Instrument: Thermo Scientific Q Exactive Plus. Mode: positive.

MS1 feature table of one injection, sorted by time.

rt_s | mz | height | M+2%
463 | 409.2594 | 9.7e5 | -
464 | 355.7122 | 2.9e6 | -
464 | 347.1989 | 1.7e6 | -
464 | 337.1758 | 1.6e6 | -
464 | 182.0812 | 5.7e5 | -
465 | 400.2540 | 5.6e5 | -
466 | 371.2155 | 6.4e5 | -
467 | 393.2642 | 1.7e6 | -
467 | 723.4368 | 9.4e5 | -
467 | 400.2176 | 5.8e5 | -
467 | 381.7263 | 5.8e5 | -
467 | 768.4945 | 5.1e5 | -
468 | 562.3068 | 5.2e5 | -
469 | 360.2066 | 1.3e6 | -
469 | 368.7199 | 7.6e5 | -
469 | 321.1446 | 6.9e5 | -
470 | 424.1900 | 1.9e6 | -
470 | 303.1704 | 1.4e6 | -
472 | 253.1509 | 1.8e6 | -
472 | 754.4428 | 1.5e6 | 11
472 | 431.2724 | 9.6e5 | -
472 | 342.2306 | 4.7e5 | -
474 | 430.3010 | 4.5e5 | -
474 | 377.7253 | 3.5e6 | -
474 | 369.2120 | 2.1e6 | -
474 | 263.1756 | 7.6e5 | -
476 | 575.3272 | 7.8e5 | -
477 | 415.2772 | 1.7e6 | -
477 | 393.2287 | 1.0e6 | -
477 | 403.7394 | 6.3e5 | -
477 | 307.1653 | 5.9e5 | -
477 | 767.4629 | 4.6e5 | -
477 | 424.1897 | 2.4e6 | -
478 | 163.1329 | 7.2e5 | -
479 | 382.2197 | 1.4e6 | -
479 | 312.1441 | 7.6e5 | -
479 | 390.7328 | 6.9e5 | -
480 | 453.2852 | 9.6e5 | -
482 | 798.4687 | 9.9e5 | -
482 | 444.2800 | 4.9e5 | -
482 | 263.6837 | 4.8e5 | -
483 | 364.2434 | 8.6e5 | -
483 | 265.1508 | 8.3e5 | -
483 | 606.3327 | 5.3e5 | -
485 | 399.7383 | 3.8e6 | -
485 | 408.7530 | 3.5e6 | -
485 | 343.1388 | 3.0e6 | -
485 | 365.1207 | 2.4e6 | -
485 | 391.2248 | 2.2e6 | -
485 | 388.1965 | 2.0e6 | -
485 | 237.0758 | 1.4e6 | -
485 | 422.2669 | 6.5e5 | -
486 | 437.2905 | 1.8e6 | -
486 | 425.7525 | 6.2e5 | -
487 | 113.9637 | 1.4e6 | -
487 | 415.2419 | 1.3e6 | -
487 | 243.0878 | 5.7e5 | -
487 | 444.2439 | 5.3e5 | -
488 | 404.2327 | 1.3e6 | -
488 | 475.2984 | 9.2e5 | -
488 | 842.4950 | 6.5e5 | -
488 | 619.3532 | 6.0e5 | -
488 | 412.7460 | 5.5e5 | -
489 | 321.1445 | 5.8e5 | -
490 | 218.1301 | 7.7e5 | -
492 | 386.2567 | 8.2e5 | -
493 | 421.7513 | 3.7e6 | -
493 | 413.2381 | 1.9e6 | -
493 | 371.2023 | 5.6e5 | -
493 | 377.7435 | 4.7e5 | -
494 | 459.2238 | 8.1e5 | -
494 | 119.0492 | 5.1e5 | -
495 | 872.5419 | 3.7e6 | 12
495 | 459.3035 | 1.7e6 | -
495 | 305.1497 | 8.1e5 | -
495 | 447.7656 | 6.8e5 | -
496 | 367.2227 | 5.9e5 | -
496 | 650.3592 | 4.6e5 | -
496 | 337.1758 | 2.3e6 | -
496 | 437.2546 | 1.4e6 | -
496 | 240.1431 | 1.4e6 | -
497 | 426.2461 | 1.3e6 | -
497 | 497.3115 | 8.5e5 | -
497 | 381.2020 | 5.0e5 | -
497 | 434.7594 | 4.5e5 | -
500 | 680.4059 | 3.3e6 | 9
500 | 349.2201 | 1.6e6 | -
500 | 253.1508 | 1.4e6 | -
500 | 340.7069 | 1.0e6 | -
500 | 318.1962 | 6.2e5 | -
500 | 229.1436 | 5.4e5 | -
500 | 886.5213 | 4.6e5 | 16
502 | 443.7644 | 3.8e6 | -
502 | 435.2511 | 1.9e6 | -
502 | 408.2696 | 9.1e5 | -
502 | 399.7565 | 4.8e5 | -
503 | 916.5679 | 2.6e6 | 15
503 | 481.3166 | 1.5e6 | -
503 | 469.7782 | 6.6e5 | -
503 | 346.2126 | 5.4e5 | -
504 | 387.1648 | 2.5e6 | -
504 | 432.2228 | 1.7e6 | -
504 | 409.1468 | 1.7e6 | -
504 | 113.9637 | 1.5e6 | -
504 | 237.0755 | 5.7e5 | -
504 | 488.2699 | 4.7e5 | -
504 | 519.3244 | 8.0e5 | -
505 | 459.2677 | 1.5e6 | -
505 | 448.2590 | 1.0e6 | -
505 | 456.7723 | 4.6e5 | -
508 | 503.2778 | 6.3e5 | -
509 | 130.0652 | 1.8e6 | -
509 | 537.3893 | 6.3e5 | -
510 | 465.7775 | 3.6e6 | -
510 | 724.4321 | 2.4e6 | 9
510 | 362.7198 | 2.0e6 | -
510 | 457.2641 | 1.9e6 | -
510 | 98.9841 | 1.8e6 | -
510 | 340.2092 | 1.1e6 | -
511 | 960.5941 | 2.0e6 | 18
511 | 503.3297 | 1.3e6 | -
511 | 430.2826 | 1.1e6 | -
511 | 541.3372 | 8.1e5 | -
511 | 491.7913 | 6.6e5 | -
511 | 421.7696 | 5.1e5 | -
513 | 113.9636 | 1.5e6 | -
513 | 470.2719 | 1.0e6 | -
514 | 481.2806 | 1.5e6 | -
514 | 174.1853 | 6.5e5 | -
514 | 472.7673 | 5.1e5 | -
515 | 127.0154 | 3.8e6 | -
515 | 228.1360 | 1.4e6 | -
515 | 205.0601 | 9.4e5 | -
515 | 365.1486 | 5.6e5 | -
515 | 140.0106 | 4.8e5 | -
516 | 98.5120 | 2.9e6 | -
516 | 565.3954 | 8.7e5 | -
517 | 487.7903 | 3.5e6 | -
517 | 479.2768 | 2.1e6 | -
517 | 378.2226 | 5.4e5 | -
518 | 1004.6205 | 1.2e6 | 18
518 | 525.3430 | 9.1e5 | -
518 | 563.3506 | 7.1e5 | -
518 | 513.8043 | 5.1e5 | -
518 | 532.2958 | 4.9e5 | -
519 | 431.1912 | 1.8e6 | -
519 | 476.2487 | 1.1e6 | -
519 | 452.2957 | 1.0e6 | -
519 | 453.1728 | 7.8e5 | -
519 | 443.7827 | 5.7e5 | -
519 | 237.0752 | 4.5e5 | -
520 | 384.7329 | 2.5e6 | -
520 | 503.2937 | 1.4e6 | -
520 | 768.4584 | 1.4e6 | 10
520 | 362.2221 | 8.5e5 | -
520 | 492.2849 | 9.0e5 | -
520 | 376.2197 | 6.2e5 | -
522 | 503.7952 | 6.9e5 | -
523 | 462.1967 | 5.7e5 | -
524 | 509.8034 | 3.2e6 | -
524 | 501.2899 | 1.7e6 | -
525 | 468.2490 | 1.8e6 | -
525 | 1048.6463 | 1.5e6 | 21
525 | 547.3562 | 8.5e5 | -
525 | 585.3636 | 6.7e5 | -
525 | 535.8173 | 5.2e5 | -
526 | 474.3086 | 7.7e5 | -
526 | 465.7956 | 4.9e5 | -
527 | 607.3121 | 4.6e5 | -
528 | 309.2271 | 2.8e6 | -
528 | 326.2537 | 9.8e5 | -
528 | 514.2980 | 7.9e5 | -
528 | 400.2358 | 7.1e5 | -
529 | 384.2352 | 8.5e5 | -
529 | 406.7460 | 2.9e6 | -
529 | 525.3066 | 1.3e6 | -
529 | 398.2328 | 8.9e5 | -
529 | 812.4843 | 8.3e5 | 11
530 | 516.2984 | 2.1e6 | 4
530 | 335.1601 | 1.1e6 | -
530 | 262.2378 | 8.1e5 | -
531 | 516.7933 | 4.9e5 | -
532 | 531.8164 | 3.1e6 | -
532 | 523.3031 | 1.7e6 | -
532 | 475.2171 | 1.4e6 | -
532 | 1092.6730 | 1.3e6 | 19
532 | 569.3707 | 6.8e5 | -
532 | 520.2748 | 6.0e5 | -
532 | 430.2826 | 5.4e5 | -
532 | 557.8311 | 5.2e5 | -
532 | 607.3768 | 5.1e5 | -
533 | 496.3217 | 7.5e5 | -
534 | 536.3109 | 7.0e5 | -
536 | 281.1019 | 1.5e6 | -
536 | 547.3196 | 1.2e6 | -
536 | 506.2227 | 7.1e5 | -
536 | 324.2380 | 5.5e5 | -
536 | 437.2896 | 4.6e5 | -
537 | 422.2488 | 8.7e5 | -
537 | 428.7591 | 3.0e6 | -
537 | 420.2457 | 9.8e5 | -
537 | 249.1122 | 9.5e5 | -
537 | 856.5102 | 7.8e5 | -
537 | 406.2480 | 6.4e5 | -
538 | 553.8297 | 2.7e6 | -
538 | 390.9223 | 1.6e6 | -
538 | 545.3161 | 1.5e6 | -
538 | 379.5713 | 1.4e6 | -
538 | 373.8959 | 1.2e6 | -
538 | 385.2468 | 8.8e5 | -
538 | 1136.6991 | 7.8e5 | -
538 | 591.3835 | 5.0e5 | -
540 | 418.2125 | 2.3e6 | -
541 | 285.1333 | 1.1e6 | -
541 | 518.3350 | 6.6e5 | -
541 | 558.3244 | 6.4e5 | -
541 | 569.3328 | 1.3e6 | -
544 | 394.2467 | 3.4e6 | -
544 | 399.9222 | 2.6e6 | -
544 | 388.5711 | 2.4e6 | -
544 | 519.2430 | 1.2e6 | -
545 | 575.8428 | 2.5e6 | -
545 | 567.3294 | 1.4e6 | -
545 | 444.2619 | 9.9e5 | -
545 | 450.7721 | 3.3e6 | -
545 | 442.2589 | 1.1e6 | -
546 | 580.3371 | 4.5e5 | -
547 | 540.3476 | 5.2e5 | -
548 | 591.3457 | 9.9e5 | -
549 | 604.3660 | 3.9e6 | -
549 | 403.2466 | 3.2e6 | -
550 | 597.8558 | 1.9e6 | -
550 | 589.3426 | 1.1e6 | -
550 | 410.2576 | 6.1e5 | -
550 | 231.1378 | 4.6e5 | -
551 | 418.2124 | 2.5e6 | -
553 | 472.7854 | 2.8e6 | -
553 | 464.2723 | 1.1e6 | -
553 | 466.2752 | 9.6e5 | -
553 | 562.3615 | 5.6e5 | -
553 | 613.3588 | 9.4e5 | -
553 | 550.2489 | 6.2e5 | -
554 | 563.2695 | 1.2e6 | -
554 | 505.2936 | 1.1e6 | -
554 | 265.1071 | 4.8e5 | -
555 | 626.3789 | 3.3e6 | -
555 | 184.1152 | 1.2e6 | -
556 | 628.3822 | 4.2e6 | -
556 | 424.9328 | 2.1e6 | -
556 | 619.8690 | 1.6e6 | -
556 | 611.3554 | 8.0e5 | -
556 | 419.2574 | 7.7e5 | -
556 | 413.5818 | 6.7e5 | -
560 | 494.7981 | 2.5e6 | -
560 | 486.2848 | 1.2e6 | -
560 | 416.3003 | 4.9e5 | -
561 | 656.9051 | 3.9e6 | -
561 | 650.3950 | 3.2e6 | -
561 | 648.3919 | 2.6e6 | -
561 | 488.2878 | 9.1e5 | -
561 | 451.2752 | 5.0e5 | -
562 | 439.6082 | 3.4e6 | -
562 | 641.8818 | 1.3e6 | -
562 | 428.2573 | 1.3e6 | -
562 | 433.9329 | 1.2e6 | -
562 | 635.3715 | 8.5e5 | -
562 | 422.5813 | 7.6e5 | -
562 | 633.3685 | 7.3e5 | -
562 | 279.1801 | 8.9e5 | -
562 | 257.6836 | 8.5e5 | -
562 | 296.2067 | 5.5e5 | -
563 | 436.9292 | 8.0e5 | -
563 | 873.1065 | 4.5e5 | -
564 | 621.3276 | 1.6e6 | 8
564 | 607.2953 | 9.6e5 | -
564 | 594.2751 | 6.3e5 | -
565 | 589.3016 | 6.0e5 | -
566 | 678.9179 | 3.2e6 | -
566 | 670.4046 | 1.9e6 | -
566 | 465.9509 | 5.6e5 | -
566 | 516.8109 | 2.9e6 | -
566 | 672.4079 | 2.8e6 | -
566 | 442.9323 | 1.7e6 | -
566 | 508.2977 | 1.5e6 | -
566 | 437.2567 | 1.3e6 | -
566 | 663.8945 | 1.2e6 | -
567 | 448.6081 | 1.8e6 | -
567 | 510.3007 | 1.0e6 | -
567 | 657.3843 | 9.7e5 | -
567 | 136.0215 | 8.1e5 | -
567 | 655.3807 | 7.2e5 | -
568 | 451.6044 | 1.1e6 | -
568 | 445.9288 | 8.4e5 | -
568 | 638.3015 | 7.7e5 | -
568 | 513.6571 | 6.2e5 | -
568 | 300.2167 | 6.1e5 | -
568 | 501.7874 | 5.7e5 | -
568 | 444.2678 | 5.3e5 | -
569 | 343.1649 | 1.8e6 | -
569 | 1181.6266 | 1.7e6 | 29
569 | 296.1624 | 1.0e6 | -
569 | 97.4243 | 5.8e5 | -
569 | 147.8272 | 5.7e5 | -
570 | 700.9311 | 3.0e6 | -
570 | 692.4178 | 1.5e6 | -
570 | 613.2991 | 1.2e6 | -
570 | 679.3968 | 6.9e5 | -
570 | 645.2353 | 5.2e5 | 21
571 | 463.2835 | 2.5e6 | -
571 | 694.4210 | 2.4e6 | -
571 | 685.9082 | 8.0e5 | -
571 | 677.3937 | 4.9e5 | -
572 | 457.6080 | 1.9e6 | -
572 | 451.9337 | 1.2e6 | -
572 | 458.9434 | 8.3e5 | -
573 | 538.8241 | 2.4e6 | -
573 | 530.3109 | 1.3e6 | -
573 | 651.3216 | 9.0e5 | -
573 | 466.2795 | 8.3e5 | -
573 | 589.3022 | 7.7e5 | -
573 | 532.3137 | 9.7e5 | -
573 | 460.6047 | 5.7e5 | -
575 | 731.4575 | 2.6e6 | -
575 | 722.9443 | 1.3e6 | -
575 | 714.4310 | 6.3e5 | -
575 | 217.1336 | 5.2e5 | -
576 | 477.9589 | 1.7e6 | -
576 | 716.4341 | 1.1e6 | -
576 | 222.1853 | 6.9e5 | -
577 | 472.2833 | 1.8e6 | -
577 | 466.6090 | 1.2e6 | -
577 | 473.6187 | 8.6e5 | -
577 | 480.9552 | 7.2e5 | -
577 | 475.2799 | 5.6e5 | -
579 | 569.3504 | 3.7e6 | -
579 | 753.4708 | 2.2e6 | -
579 | 560.8372 | 1.5e6 | -
579 | 552.3237 | 8.8e5 | -
580 | 351.1126 | 7.8e5 | -
580 | 554.3272 | 7.7e5 | -
580 | 265.0634 | 6.9e5 | 28
580 | 744.9574 | 6.7e5 | -
581 | 492.6343 | 2.0e6 | -
581 | 486.9588 | 1.9e6 | -
581 | 481.2836 | 1.3e6 | -
581 | 695.3479 | 7.4e5 | -
581 | 738.4474 | 7.3e5 | -
581 | 129.0909 | 1.8e6 | -
581 | 83.0857 | 1.4e6 | -
581 | 682.3275 | 5.0e5 | -
581 | 111.0804 | 4.5e5 | -
582 | 495.6306 | 8.3e5 | -
582 | 488.2941 | 7.9e5 | -
582 | 489.9553 | 5.3e5 | -
582 | 388.1600 | 4.5e5 | -
584 | 775.4836 | 1.6e6 | -
584 | 574.3370 | 8.5e5 | -
584 | 343.1913 | 5.9e5 | -
584 | 766.9702 | 5.6e5 | -
585 | 591.3632 | 3.7e6 | -
585 | 582.8501 | 1.5e6 | -
586 | 507.3097 | 1.9e6 | -
586 | 501.6340 | 1.8e6 | -
586 | 495.9588 | 1.3e6 | -
586 | 576.3401 | 7.2e5 | -
586 | 760.4605 | 5.7e5 | -
586 | 502.9692 | 8.5e5 | -
586 | 510.3061 | 7.3e5 | -
586 | 291.1702 | 5.4e5 | -
587 | 190.0862 | 5.6e5 | -
587 | 504.6307 | 5.4e5 | -
588 | 797.4966 | 1.7e6 | -
588 | 739.3736 | 6.0e5 | -
590 | 613.3763 | 3.5e6 | -
590 | 516.3094 | 1.8e6 | -
590 | 521.9849 | 1.8e6 | -
590 | 466.3159 | 1.7e6 | -
590 | 604.8631 | 1.4e6 | -
590 | 510.6346 | 1.2e6 | -
590 | 596.3496 | 7.0e5 | -
590 | 782.4734 | 5.3e5 | -
590 | 726.3534 | 4.6e5 | -
590 | 517.6444 | 1.1e6 | -
591 | 598.3531 | 7.3e5 | -
591 | 524.9811 | 7.1e5 | -
591 | 432.1862 | 6.1e5 | -
591 | 519.3061 | 4.7e5 | -
592 | 365.2044 | 9.8e5 | -
592 | 819.5100 | 8.3e5 | -
593 | 414.3000 | 1.9e6 | -
593 | 426.1941 | 4.5e5 | -
594 | 536.6604 | 2.1e6 | -
594 | 530.9848 | 1.8e6 | -
594 | 525.3102 | 1.5e6 | -
594 | 442.3161 | 9.4e5 | -
594 | 532.3197 | 9.4e5 | -
594 | 371.2580 | 4.9e5 | -
595 | 800.4265 | 3.6e6 | 12
595 | 635.3893 | 2.7e6 | -
595 | 626.8762 | 1.1e6 | -
